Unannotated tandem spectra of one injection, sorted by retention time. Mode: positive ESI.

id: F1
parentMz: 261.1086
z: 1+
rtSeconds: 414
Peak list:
73.9272 : 11
90.9767 : 14
106.0934 : 12
113.0709 : 29
116.0702 : 12
173.0231 : 23
176.0028 : 13
178.1249 : 11
190.9649 : 12
201.0721 : 15
205.1206 : 14
258.9176 : 14
261.1084 : 100

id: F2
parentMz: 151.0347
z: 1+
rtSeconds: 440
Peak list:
69.9938 : 2
77.9988 : 2
78.9987 : 8
82.0137 : 2
87.0041 : 30
88.0042 : 60
88.0759 : 2
95.0854 : 1
96.0090 : 2
96.0205 : 4
97.0095 : 58
99.0130 : 4
100.0243 : 13
105.0261 : 2
105.9630 : 2
106.0147 : 5
108.0562 : 25
110.0200 : 8
111.0202 : 100
113.0708 : 21
113.9637 : 13
115.9640 : 22
116.9721 : 2
117.0617 : 6
118.0348 : 5
119.0361 : 1
119.0635 : 60
120.0257 : 8
123.0404 : 2
128.0191 : 16
131.9742 : 6
133.9745 : 11
138.9800 : 13
139.9878 : 1
146.0296 : 2
151.0359 : 2

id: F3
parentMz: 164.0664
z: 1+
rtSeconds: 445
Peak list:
82.0138 : 19
100.0243 : 100
105.0335 : 8
115.0865 : 10
118.0348 : 33
121.9576 : 2
123.0401 : 17
131.0014 : 2
141.0508 : 7
149.0121 : 4

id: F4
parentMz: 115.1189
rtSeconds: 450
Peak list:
56.0498 : 13
58.0654 : 100
87.0916 : 65

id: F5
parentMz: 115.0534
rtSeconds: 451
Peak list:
56.0498 : 13
58.0654 : 100
87.0916 : 68

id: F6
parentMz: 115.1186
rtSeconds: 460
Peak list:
56.0498 : 13
58.0654 : 100
87.0916 : 64

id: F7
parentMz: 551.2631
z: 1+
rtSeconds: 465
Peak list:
106.8473 : 2
371.1609 : 3
419.3120 : 2
437.3248 : 3
479.2799 : 4
491.2699 : 3
522.2258 : 25
523.2709 : 2
551.2646 : 100

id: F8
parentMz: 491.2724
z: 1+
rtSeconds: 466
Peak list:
80.9478 : 4
245.2442 : 4
341.8086 : 4
426.1404 : 7
427.1422 : 5
428.1394 : 15
446.1463 : 13
491.2711 : 100

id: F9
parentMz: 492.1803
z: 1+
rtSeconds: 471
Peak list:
52.0061 : 4
54.0798 : 4
65.9101 : 4
80.1049 : 4
157.9415 : 4
174.7841 : 5
205.0536 : 6
217.0504 : 5
232.0755 : 10
233.0823 : 9
246.0911 : 29
247.0984 : 27
247.7302 : 5
260.1060 : 10
261.1144 : 5
305.1782 : 6
348.1823 : 26
423.1336 : 21
428.1389 : 92
446.1501 : 100
451.1564 : 21

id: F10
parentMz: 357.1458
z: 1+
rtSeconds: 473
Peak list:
53.9462 : 14
67.9788 : 15
80.9476 : 17
113.0708 : 100
245.0789 : 20
251.8649 : 23
261.1585 : 15
269.8970 : 18
271.2089 : 15
298.7821 : 17
302.9357 : 19
304.9509 : 25
310.8997 : 58
315.1581 : 19
357.1479 : 26

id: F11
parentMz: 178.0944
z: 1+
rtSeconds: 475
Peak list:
58.0654 : 19
75.9874 : 2
88.0214 : 18
95.0601 : 2
110.0721 : 2
111.9684 : 10
119.0492 : 36
121.1010 : 2
128.9509 : 9
136.0870 : 3
137.0685 : 100
137.9638 : 4
146.9617 : 2
155.9748 : 16

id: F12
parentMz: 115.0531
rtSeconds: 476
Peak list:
56.0498 : 13
58.0654 : 100
87.0916 : 68

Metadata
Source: Equus quagga boehmi
Instrument: Q Exactive
Preparation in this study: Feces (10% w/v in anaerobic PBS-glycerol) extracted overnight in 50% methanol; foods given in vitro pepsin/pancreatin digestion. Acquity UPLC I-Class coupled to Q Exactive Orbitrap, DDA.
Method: LC-MS/MS, Q Exactive, DDA
Material: feces
Extract: 50% methanol
Study: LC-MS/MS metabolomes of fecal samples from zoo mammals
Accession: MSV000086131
